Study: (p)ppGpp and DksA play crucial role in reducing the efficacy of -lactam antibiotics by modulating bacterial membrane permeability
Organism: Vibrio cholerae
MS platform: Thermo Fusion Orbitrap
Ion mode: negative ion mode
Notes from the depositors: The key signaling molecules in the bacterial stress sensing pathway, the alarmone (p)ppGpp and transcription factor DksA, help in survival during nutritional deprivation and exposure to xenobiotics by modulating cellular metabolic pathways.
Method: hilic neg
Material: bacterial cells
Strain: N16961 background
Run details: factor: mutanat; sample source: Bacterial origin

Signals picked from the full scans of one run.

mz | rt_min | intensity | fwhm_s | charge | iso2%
374.9855 | 19.69 | 5.2e3 | 34 | - | -
396.9021 | 19.69 | 4.5e3 | 16 | - | -
454.9263 | 19.69 | 4.5e3 | 14 | - | -
370.8908 | 19.69 | 4.5e3 | 39 | - | -
125.9001 | 19.72 | 9.7e3 | 30 | - | -
384.8836 | 19.72 | 6.8e3 | 23 | - | -
71.0136 | 19.72 | 6.3e3 | 200 | - | -
375.2485 | 19.72 | 5.5e3 | 43 | - | -
394.9052 | 19.72 | 5.2e3 | 7 | - | -
360.9441 | 19.72 | 4.6e3 | 23 | - | -
179.0381 | 19.75 | 3.7e4 | 50 | - | -
414.8507 | 19.75 | 7.7e3 | 19 | - | -
154.9472 | 19.75 | 7.2e3 | 94 | - | -
519.3485 | 19.75 | 6.1e3 | 16 | - | -
409.3116 | 19.75 | 5.9e3 | 23 | - | -
466.8129 | 19.77 | 1.6e4 | 696 | - | -
196.9943 | 19.77 | 1.4e4 | 85 | - | -
125.8989 | 19.77 | 6.8e3 | 41 | - | -
194.9058 | 19.77 | 6.1e3 | 57 | - | -
444.8233 | 19.77 | 5.7e3 | 112 | - | -
524.7720 | 19.77 | 4.7e3 | 87 | - | -
169.8771 | 19.80 | 1.8e4 | 354 | - | -
459.3272 | 19.80 | 1.8e4 | 14 | 1 | -
232.9791 | 19.80 | 7.5e3 | 74 | - | -
158.9700 | 19.83 | 4.3e4 | 28 | - | -
338.8935 | 19.83 | 6.8e3 | 88 | - | -
540.7456 | 19.83 | 6.7e3 | 103 | - | -
189.0894 | 19.83 | 6.0e3 | 67 | - | -
336.8881 | 19.83 | 5.4e3 | 55 | - | -
280.9380 | 19.83 | 4.9e3 | 60 | - | -
114.9801 | 19.86 | 4.1e4 | 21 | - | -
254.8907 | 19.86 | 8.5e3 | 73 | - | -
566.7694 | 19.86 | 5.4e3 | 80 | - | -
98.9667 | 19.89 | 5.2e4 | 53 | - | -
127.0763 | 19.89 | 6.8e3 | 117 | - | -
490.7741 | 19.92 | 8.4e3 | 60 | - | -
470.7899 | 19.92 | 7.6e3 | 14 | - | -
396.8579 | 19.92 | 5.2e3 | 39 | - | -
280.9274 | 19.92 | 5.1e3 | 14 | - | -
173.1182 | 19.92 | 4.9e3 | 23 | - | -
352.9192 | 19.92 | 4.8e3 | 18 | - | -
318.8644 | 19.95 | 1.1e4 | 82 | - | -
298.8806 | 19.95 | 6.0e3 | 50 | - | -
534.8480 | 19.95 | 5.2e3 | 46 | - | -
274.8541 | 19.95 | 4.7e3 | 34 | - | -
370.8150 | 19.98 | 1.7e4 | 89 | - | -
468.8105 | 19.98 | 1.0e4 | 73 | - | -
426.8005 | 19.98 | 6.2e3 | 87 | - | -
544.7224 | 19.98 | 5.2e3 | 92 | - | -
546.8240 | 19.98 | 4.9e3 | 16 | - | -
662.6845 | 19.98 | 4.7e3 | 19 | - | -
332.8123 | 19.98 | 4.5e3 | 25 | - | -
157.1233 | 20.01 | 3.8e4 | 60 | - | -
94.9804 | 20.01 | 1.9e4 | 144 | - | -
370.8334 | 20.01 | 1.8e4 | 703 | - | -
506.8054 | 20.01 | 7.5e3 | 62 | - | -
326.1108 | 20.01 | 6.9e3 | 145 | - | -
460.7972 | 20.01 | 6.1e3 | 122 | - | -
112.0515 | 20.01 | 4.7e3 | 78 | - | -
252.8926 | 20.04 | 3.4e4 | 89 | - | -
296.8825 | 20.04 | 2.1e4 | 82 | - | -
424.8023 | 20.04 | 1.2e4 | 78 | - | -
492.7716 | 20.04 | 5.5e3 | 35 | - | -
434.8648 | 20.04 | 4.5e3 | 51 | - | -
350.8697 | 20.07 | 1.7e4 | 76 | - | -
522.7794 | 20.07 | 7.4e3 | 62 | - | -
336.8366 | 20.07 | 7.4e3 | 67 | - | -
416.8413 | 20.07 | 6.8e3 | 69 | - | -
80.9166 | 20.07 | 6.8e3 | 41 | - | -
530.7925 | 20.07 | 6.0e3 | 55 | - | -
604.7254 | 20.07 | 5.4e3 | 57 | - | -
452.8181 | 20.07 | 4.9e3 | 14 | - | -
272.8562 | 20.10 | 1.9e4 | 110 | - | -
408.8284 | 20.10 | 1.1e4 | 78 | - | -
142.9960 | 20.10 | 8.6e3 | 83 | - | -
270.8588 | 20.13 | 4.4e4 | 751 | - | -
236.9186 | 20.13 | 1.8e4 | 83 | - | -
468.7923 | 20.13 | 7.6e3 | 99 | - | -
120.9276 | 20.13 | 4.9e3 | 14 | - | -
136.9414 | 20.16 | 5.5e3 | 80 | - | -
508.7456 | 20.19 | 6.2e3 | 76 | - | -
354.8411 | 20.19 | 5.9e3 | 101 | - | -
372.8312 | 20.19 | 4.5e3 | 34 | - | -
134.9255 | 20.22 | 3.3e4 | 41 | - | -
238.8594 | 20.22 | 9.2e3 | 73 | - | -
448.8469 | 20.22 | 8.6e3 | 73 | - | -
434.7947 | 20.22 | 5.8e3 | 80 | - | -
334.8384 | 20.25 | 2.0e4 | 83 | - | -
262.8456 | 20.25 | 1.3e4 | 251 | - | -
294.8200 | 20.25 | 8.7e3 | 64 | - | -
446.7634 | 20.25 | 6.9e3 | 94 | - | -
500.7271 | 20.25 | 5.7e3 | 21 | - | -
444.7659 | 20.28 | 1.4e4 | 115 | - | -
346.2966 | 20.28 | 8.6e3 | 9 | - | -
468.7270 | 20.28 | 7.8e3 | 50 | - | -
498.7350 | 20.28 | 7.5e3 | 67 | - | -
394.7946 | 20.28 | 6.7e3 | 57 | - | -
378.8856 | 20.28 | 6.4e3 | 105 | - | -
638.7228 | 20.28 | 5.1e3 | 21 | - | -
132.9000 | 20.28 | 4.6e3 | 41 | - | -
136.8916 | 20.31 | 2.1e4 | 113 | - | -
116.9594 | 20.31 | 1.3e4 | 90 | - | -
118.9181 | 20.31 | 7.3e3 | 105 | - | -
514.8186 | 20.31 | 5.0e3 | 87 | - | -
196.9834 | 20.31 | 4.6e3 | 58 | - | -
582.7352 | 20.31 | 4.5e3 | 11 | - | -
432.8154 | 20.34 | 1.3e4 | 58 | - | -
334.8957 | 20.34 | 1.2e4 | 78 | - | -
428.7917 | 20.34 | 9.2e3 | 105 | - | -
590.7303 | 20.34 | 4.4e3 | 35 | - | -
372.8127 | 20.37 | 9.2e3 | 78 | - | -
410.7687 | 20.37 | 9.1e3 | 76 | - | -
392.7971 | 20.37 | 8.8e3 | 87 | - | -
336.8177 | 20.37 | 5.6e3 | 74 | - | -
352.8678 | 20.37 | 4.8e3 | 103 | - | -
590.7487 | 20.37 | 4.5e3 | 34 | - | -
272.8381 | 20.40 | 2.0e4 | 101 | - | -
220.8873 | 20.40 | 1.3e4 | 80 | - | -
312.8488 | 20.40 | 9.2e3 | 92 | - | -
482.7036 | 20.40 | 8.5e3 | 64 | - | -
506.7479 | 20.40 | 8.4e3 | 58 | - | -
396.8387 | 20.40 | 6.7e3 | 82 | - | -
236.8613 | 20.42 | 4.0e4 | 85 | - | -
139.0229 | 20.42 | 2.8e4 | 66 | - | -
326.8252 | 20.42 | 2.4e4 | 96 | - | -
310.8513 | 20.42 | 1.7e4 | 90 | - | -
408.7709 | 20.42 | 1.6e4 | 71 | - | -
274.8355 | 20.42 | 9.2e3 | 73 | - | -
135.8947 | 20.42 | 8.8e3 | 73 | - | -
410.8261 | 20.42 | 6.0e3 | 74 | - | -
161.9445 | 20.45 | 1.5e4 | 117 | - | -
298.8617 | 20.45 | 6.2e3 | 66 | - | -
484.7586 | 20.45 | 6.1e3 | 74 | - | -
116.9782 | 20.45 | 4.9e3 | 41 | - | -
156.0050 | 20.45 | 4.5e3 | 18 | - | -
296.8174 | 20.45 | 4.5e3 | 55 | - | -
160.9493 | 20.48 | 2.2e4 | 89 | - | -
384.7265 | 20.48 | 8.8e3 | 59 | - | -
542.7430 | 20.48 | 7.5e3 | 80 | - | -
526.7691 | 20.48 | 7.4e3 | 101 | - | -
100.9854 | 20.48 | 5.3e3 | 60 | - | -
328.8174 | 20.51 | 1.4e4 | 119 | - | -
346.7706 | 20.51 | 1.1e4 | 99 | - | -
348.7863 | 20.51 | 8.7e3 | 96 | - | -
444.6824 | 20.51 | 4.5e3 | 21 | - | -
328.8228 | 20.54 | 1.3e4 | 90 | - | -
426.7937 | 20.54 | 9.2e3 | 69 | - | -
466.7295 | 20.54 | 5.6e3 | 97 | - | -
135.9208 | 20.57 | 3.4e4 | 30 | - | -
108.0215 | 20.57 | 7.7e3 | 53 | - | -
582.6782 | 20.57 | 6.6e3 | 78 | - | -
132.0566 | 20.57 | 6.2e3 | 20 | - | -
500.7278 | 20.57 | 5.7e3 | 46 | - | -
558.6908 | 20.57 | 5.6e3 | 64 | - | -
159.9652 | 20.60 | 2.1e4 | 121 | - | -
442.7684 | 20.60 | 1.6e4 | 97 | - | -
232.8374 | 20.60 | 1.3e4 | 103 | - | -
312.7915 | 20.60 | 1.1e4 | 71 | - | -
384.7839 | 20.60 | 8.8e3 | 83 | - | -
482.7609 | 20.60 | 7.6e3 | 97 | - | -
484.7011 | 20.60 | 7.1e3 | 71 | - | -
566.7043 | 20.60 | 6.7e3 | 92 | - | -
230.8453 | 20.63 | 1.4e4 | 92 | - | -
604.7252 | 20.63 | 5.0e3 | 21 | - | -
508.7274 | 20.63 | 5.0e3 | 43 | - | -
360.7394 | 20.63 | 4.7e3 | 64 | - | -
374.9854 | 20.63 | 4.6e3 | 20 | - | -
330.8147 | 20.66 | 1.3e4 | 103 | - | -
386.7814 | 20.66 | 8.2e3 | 113 | - | -
470.7897 | 20.66 | 4.7e3 | 25 | - | -
133.9496 | 20.66 | 4.6e3 | 32 | - | -
616.6757 | 20.66 | 4.5e3 | 12 | - | -
540.6624 | 20.69 | 6.7e3 | 35 | - | -
556.6362 | 20.69 | 5.8e3 | 53 | - | -
228.8481 | 20.72 | 3.3e4 | 106 | - | -
90.9357 | 20.72 | 1.9e4 | 126 | - | -
212.9573 | 20.72 | 9.4e3 | 44 | - | -
458.7165 | 20.72 | 7.2e3 | 73 | - | -
502.7245 | 20.72 | 6.5e3 | 73 | - | -
444.7477 | 20.72 | 5.4e3 | 92 | - | -
600.7024 | 20.72 | 4.8e3 | 44 | - | -
344.7913 | 20.75 | 2.6e4 | 122 | - | -
534.5890 | 20.75 | 5.5e3 | 34 | - | -
350.7654 | 20.75 | 4.9e3 | 35 | - | -
346.7886 | 20.78 | 2.3e4 | 129 | - | -
230.8403 | 20.78 | 2.0e4 | 112 | - | -
288.8041 | 20.78 | 7.5e3 | 108 | - | -
386.7240 | 20.78 | 6.7e3 | 87 | - | -
436.6695 | 20.78 | 5.4e3 | 23 | - | -
375.2486 | 20.78 | 4.7e3 | 46 | - | -
520.6777 | 20.81 | 6.8e3 | 98 | - | -
372.7943 | 20.81 | 6.4e3 | 74 | - | -
460.7138 | 20.81 | 6.2e3 | 101 | - | -
435.2697 | 20.81 | 6.1e3 | 53 | - | -
580.6807 | 20.81 | 5.7e3 | 87 | - | -
518.6806 | 20.81 | 5.4e3 | 44 | - | -
264.8428 | 20.84 | 9.7e3 | 103 | - | -
110.0246 | 20.84 | 4.6e3 | 44 | - | -
310.7939 | 20.87 | 1.7e4 | 85 | - | -
286.8068 | 20.87 | 1.3e4 | 82 | - | -
